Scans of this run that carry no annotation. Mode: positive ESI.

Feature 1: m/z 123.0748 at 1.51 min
- Dominant (above 30% of base peak): 81.0447, 82.0480
- Intermediate (5-30%): 82.0418
- Minor (below 5%): 53.9776, 80.0493, 99.0549, 100.0583

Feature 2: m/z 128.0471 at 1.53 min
- Dominant (above 30% of base peak): 82.0480
- Intermediate (5-30%): 81.0447, 82.0419

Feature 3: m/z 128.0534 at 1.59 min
- Dominant (above 30% of base peak): 82.0480
- Intermediate (5-30%): 81.0447, 82.0419, 128.0533

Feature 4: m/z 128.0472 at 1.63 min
- Dominant (above 30% of base peak): 82.0480
- Intermediate (5-30%): 81.0447, 82.0419

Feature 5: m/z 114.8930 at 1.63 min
- Dominant (above 30% of base peak): 69.0698, 72.0806, 74.0596, 74.0963, 79.0540, 96.0805, 97.0394

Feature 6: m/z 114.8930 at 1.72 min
- Dominant (above 30% of base peak): 57.0276, 69.0697, 72.0806, 79.0541, 96.0805, 97.0647

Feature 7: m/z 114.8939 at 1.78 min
- Dominant (above 30% of base peak): 69.0697, 72.0806, 79.0541, 96.0806, 97.0397
- Intermediate (5-30%): 74.0962

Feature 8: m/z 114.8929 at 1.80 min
- Dominant (above 30% of base peak): 51.9628, 60.8871, 72.0805, 74.0599, 74.0963, 79.0540, 96.0805
- Intermediate (5-30%): 50.0409

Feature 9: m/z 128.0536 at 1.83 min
- Dominant (above 30% of base peak): 82.0480
- Intermediate (5-30%): 81.0447, 82.0418, 128.0534

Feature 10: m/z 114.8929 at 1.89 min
- Dominant (above 30% of base peak): 58.9488, 72.0806, 79.0540, 96.0807, 97.0644
- Intermediate (5-30%): 55.9540

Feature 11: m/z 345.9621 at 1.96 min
- Dominant (above 30% of base peak): 112.8956, 283.0956, 300.1220
- Intermediate (5-30%): 149.0828, 240.0778, 255.1005, 268.0721, 272.0284, 288.0027
- Minor (below 5%): 159.8533, 239.0721

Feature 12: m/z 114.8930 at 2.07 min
- Dominant (above 30% of base peak): 58.0480, 72.0806, 75.0945, 79.0539, 96.0806
- Intermediate (5-30%): 50.0798

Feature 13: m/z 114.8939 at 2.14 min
- Dominant (above 30% of base peak): 69.0696, 70.0652, 72.0807, 79.0540, 96.0806, 97.0645

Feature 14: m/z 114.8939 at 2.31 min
- Dominant (above 30% of base peak): 69.0699, 70.0650, 72.0805, 74.0599, 74.0962, 79.0540, 96.0806, 114.8930
- Intermediate (5-30%): 61.0642, 80.0573, 82.9000, 86.0515

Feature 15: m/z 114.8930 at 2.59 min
- Dominant (above 30% of base peak): 69.0697, 72.0806, 79.0541, 80.0576, 96.0807

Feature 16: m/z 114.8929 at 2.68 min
- Dominant (above 30% of base peak): 69.0697, 72.0806, 74.0599, 74.0962, 79.0540, 96.0805, 97.0648
- Intermediate (5-30%): 91.9955

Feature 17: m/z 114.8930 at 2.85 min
- Dominant (above 30% of base peak): 72.0806, 74.0965, 79.0540, 96.0806, 114.8924
- Intermediate (5-30%): 69.0696

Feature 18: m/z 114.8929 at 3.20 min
- Dominant (above 30% of base peak): 69.0697, 72.0805, 79.0540, 96.0806
- Intermediate (5-30%): 57.9797, 97.0645

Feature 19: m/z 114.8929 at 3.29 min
- Dominant (above 30% of base peak): 69.0696, 72.0807, 74.0599, 79.0541, 96.0806
- Intermediate (5-30%): 73.0643

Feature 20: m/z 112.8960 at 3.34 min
- Dominant (above 30% of base peak): 95.0240
- Intermediate (5-30%): 69.0445, 92.8792, 94.0398, 112.8956

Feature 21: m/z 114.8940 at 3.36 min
- Dominant (above 30% of base peak): 69.0698, 72.0807, 74.0599, 74.0964, 79.0540, 96.0806
- Intermediate (5-30%): 57.9650

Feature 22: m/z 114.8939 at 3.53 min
- Dominant (above 30% of base peak): 69.0699, 72.0805, 79.0540, 96.0809, 100.1161, 114.8925
- Intermediate (5-30%): 72.8784, 79.8791, 88.0402, 99.0044

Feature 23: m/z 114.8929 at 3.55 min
- Dominant (above 30% of base peak): 72.0806, 79.0540, 96.0807
- Intermediate (5-30%): 70.0648, 97.0644

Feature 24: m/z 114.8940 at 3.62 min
- Dominant (above 30% of base peak): 69.0697, 72.0805, 79.0540, 81.0650, 96.0806, 114.8924
- Intermediate (5-30%): 84.0550

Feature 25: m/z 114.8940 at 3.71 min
- Dominant (above 30% of base peak): 69.0696, 72.0805, 79.0540, 96.0806
- Intermediate (5-30%): 77.9426

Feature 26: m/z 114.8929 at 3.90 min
- Dominant (above 30% of base peak): 69.0698, 72.0806, 79.0540, 96.0807
- Intermediate (5-30%): 109.0581

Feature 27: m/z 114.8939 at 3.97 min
- Dominant (above 30% of base peak): 69.0697, 72.0806, 79.0540, 96.0808
- Intermediate (5-30%): 64.9100, 86.0679, 87.9052

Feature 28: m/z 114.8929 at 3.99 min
- Dominant (above 30% of base peak): 72.0806, 79.0540, 96.0806

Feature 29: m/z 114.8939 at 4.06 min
- Dominant (above 30% of base peak): 69.0698, 72.0808, 74.0961, 79.0540, 96.0807, 100.9330

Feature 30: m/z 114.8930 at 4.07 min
- Dominant (above 30% of base peak): 69.0695, 72.0806, 78.0010, 79.0541, 83.0239, 96.0805, 97.0644, 110.0770
- Intermediate (5-30%): 83.0562

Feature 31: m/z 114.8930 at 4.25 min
- Dominant (above 30% of base peak): 69.0697, 72.0806, 79.0541, 96.0807

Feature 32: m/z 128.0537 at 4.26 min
- Dominant (above 30% of base peak): 82.0480
- Intermediate (5-30%): 81.0447, 82.0415, 128.0531

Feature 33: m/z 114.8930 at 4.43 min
- Dominant (above 30% of base peak): 69.0696, 72.0806, 79.0540, 96.0806, 97.0648

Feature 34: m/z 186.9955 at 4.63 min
- Dominant (above 30% of base peak): 104.9922
- Intermediate (5-30%): 57.9421, 58.8576, 64.8508, 76.3509, 98.5888, 124.3020, 145.4801, 173.4788

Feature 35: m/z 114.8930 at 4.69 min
- Dominant (above 30% of base peak): 69.0697, 71.0291, 72.0805, 74.0599, 79.0540, 96.0807
- Intermediate (5-30%): 78.0794

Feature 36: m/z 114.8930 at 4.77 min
- Dominant (above 30% of base peak): 69.0699, 72.0806, 79.0540, 96.0806, 97.0644, 104.0037

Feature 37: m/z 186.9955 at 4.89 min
- Dominant (above 30% of base peak): 104.9921
- Intermediate (5-30%): 100.0758
- Minor (below 5%): 64.9693, 73.0249

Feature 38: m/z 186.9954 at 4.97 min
- Dominant (above 30% of base peak): 104.9921
- Intermediate (5-30%): 134.9025
- Minor (below 5%): 54.0819, 73.9129

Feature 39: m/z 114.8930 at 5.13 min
- Dominant (above 30% of base peak): 69.0698, 72.0806, 79.0540, 96.0806, 97.0648
- Intermediate (5-30%): 104.0424, 106.8630, 114.8929

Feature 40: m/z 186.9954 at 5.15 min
- Dominant (above 30% of base peak): 104.9921
- Intermediate (5-30%): 112.8954
- Minor (below 5%): 57.9907, 67.0133

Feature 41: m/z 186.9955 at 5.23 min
- Dominant (above 30% of base peak): 104.9922
- Intermediate (5-30%): 88.0213, 112.8955
- Minor (below 5%): 54.9170, 164.1821

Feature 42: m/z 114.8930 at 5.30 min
- Dominant (above 30% of base peak): 69.0698, 72.0806, 79.0541, 96.0804, 97.0647
- Intermediate (5-30%): 80.9288

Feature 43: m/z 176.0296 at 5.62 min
- Dominant (above 30% of base peak): 118.0861, 176.0289
- Intermediate (5-30%): 80.9721, 109.0056, 114.9499, 117.8927, 134.9351, 154.0724
- Minor (below 5%): 78.1046

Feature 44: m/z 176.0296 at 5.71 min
- Dominant (above 30% of base peak): 118.0861, 176.0290
- Intermediate (5-30%): 135.0713
- Minor (below 5%): 53.0706

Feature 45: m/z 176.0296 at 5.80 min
- Dominant (above 30% of base peak): 176.0289
- Intermediate (5-30%): 118.0861
- Minor (below 5%): 56.0279, 86.9317, 90.0400

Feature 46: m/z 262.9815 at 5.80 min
- Dominant (above 30% of base peak): 104.9922
- Intermediate (5-30%): 67.0222, 88.1109, 96.9811, 98.9187, 100.9463, 180.9780, 198.9885

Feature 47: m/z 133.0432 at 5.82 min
- Dominant (above 30% of base peak): 87.0633, 133.0428
- Intermediate (5-30%): 69.0526, 86.0599
- Minor (below 5%): 74.0328, 80.0163, 86.0140, 90.0996, 118.0188, 124.8432

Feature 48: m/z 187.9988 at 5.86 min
- Dominant (above 30% of base peak): 104.9922, 105.9955
- Intermediate (5-30%): 173.4768
- Minor (below 5%): 57.5428, 115.4935, 128.7495, 154.4782

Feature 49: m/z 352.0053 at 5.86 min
- Dominant (above 30% of base peak): 104.9922, 105.9955, 186.9949, 187.9982
- Intermediate (5-30%): 270.0009
- Minor (below 5%): 268.9976

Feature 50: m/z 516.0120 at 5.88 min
- Dominant (above 30% of base peak): 104.9922, 186.9949, 187.9983, 268.9976, 270.0010
- Intermediate (5-30%): 105.9955, 128.9533
- Minor (below 5%): 292.9587

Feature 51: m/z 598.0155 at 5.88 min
- Dominant (above 30% of base peak): 104.9922, 186.9949, 268.9976, 270.0011
- Intermediate (5-30%): 105.9955, 128.9534, 187.9983, 433.0040, 434.0071
- Minor (below 5%): 292.9585, 351.0002, 352.0042

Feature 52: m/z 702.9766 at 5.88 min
- Dominant (above 30% of base peak): 128.9533, 292.9587
- Intermediate (5-30%): 374.9616, 456.9644
- Minor (below 5%): 538.9674

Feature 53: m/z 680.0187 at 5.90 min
- Dominant (above 30% of base peak): 104.9922, 186.9949, 268.9975, 270.0013, 434.0071
- Intermediate (5-30%): 105.9955, 128.9533, 144.9272, 187.9984, 292.9586, 316.9201, 351.0011, 352.0036, 433.0034
- Minor (below 5%): 56.0033, 66.0657, 67.9211, 147.1496, 158.8574, 516.0110, 614.3364, 631.5607

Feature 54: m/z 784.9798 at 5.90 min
- Dominant (above 30% of base peak): 128.9533, 292.9587
- Intermediate (5-30%): 374.9614, 456.9646, 538.9677

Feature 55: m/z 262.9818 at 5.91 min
- Dominant (above 30% of base peak): 104.9922
- Intermediate (5-30%): 64.8932, 98.9186, 98.9750, 116.9855, 127.1646, 180.9780, 198.9884, 222.1566
- Minor (below 5%): 100.9528, 113.0217, 153.1784, 188.0132, 238.7922

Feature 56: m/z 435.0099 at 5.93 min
- Dominant (above 30% of base peak): 128.9532
- Intermediate (5-30%): 103.8693, 104.9920, 106.9960, 107.0631, 112.8957, 113.9928, 136.1448, 144.9269, 186.9947, 231.9580, 268.9955, 271.0034, 292.9592, 307.8076, 313.8199
- Minor (below 5%): 168.0621

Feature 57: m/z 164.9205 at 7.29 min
- Dominant (above 30% of base peak): 101.0082, 119.0188, 142.0347
- Intermediate (5-30%): 80.9841, 98.9971, 124.0239, 137.0291, 160.0453

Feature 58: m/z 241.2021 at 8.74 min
- Dominant (above 30% of base peak): 98.9752, 116.9857
- Intermediate (5-30%): 100.0755, 125.1068, 134.9963, 140.0016, 158.0118, 177.0066
- Minor (below 5%): 84.0805, 93.0177, 171.1485

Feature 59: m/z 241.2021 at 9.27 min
- Dominant (above 30% of base peak): 98.9752, 116.9857
- Intermediate (5-30%): 100.0754, 125.1068, 134.9962, 140.0013, 158.0118, 177.0067
- Minor (below 5%): 76.9733, 87.8640, 154.1241, 193.9868, 195.0173

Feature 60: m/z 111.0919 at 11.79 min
- Dominant (above 30% of base peak): 111.0916
- Intermediate (5-30%): 70.0651

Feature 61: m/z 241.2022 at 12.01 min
- Dominant (above 30% of base peak): 98.9752, 116.9857
- Intermediate (5-30%): 134.9962, 140.0016, 158.0120, 177.0065
- Minor (below 5%): 72.0806, 100.0754, 195.0169

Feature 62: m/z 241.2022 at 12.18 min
- Dominant (above 30% of base peak): 98.9752, 116.9857
- Intermediate (5-30%): 134.9962, 140.0014, 158.0122, 177.0065
- Minor (below 5%): 100.0753, 170.1280, 195.0170

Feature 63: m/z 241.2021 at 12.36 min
- Dominant (above 30% of base peak): 98.9752, 116.9857
- Intermediate (5-30%): 134.9962, 140.0015, 158.0121, 177.0066
- Minor (below 5%): 195.0171

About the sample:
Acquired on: Thermo Fusion
Sample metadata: run type: standard; method: positive ion mode; material: metabolite standards
Title: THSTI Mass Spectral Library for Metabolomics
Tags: metabolomics, standards
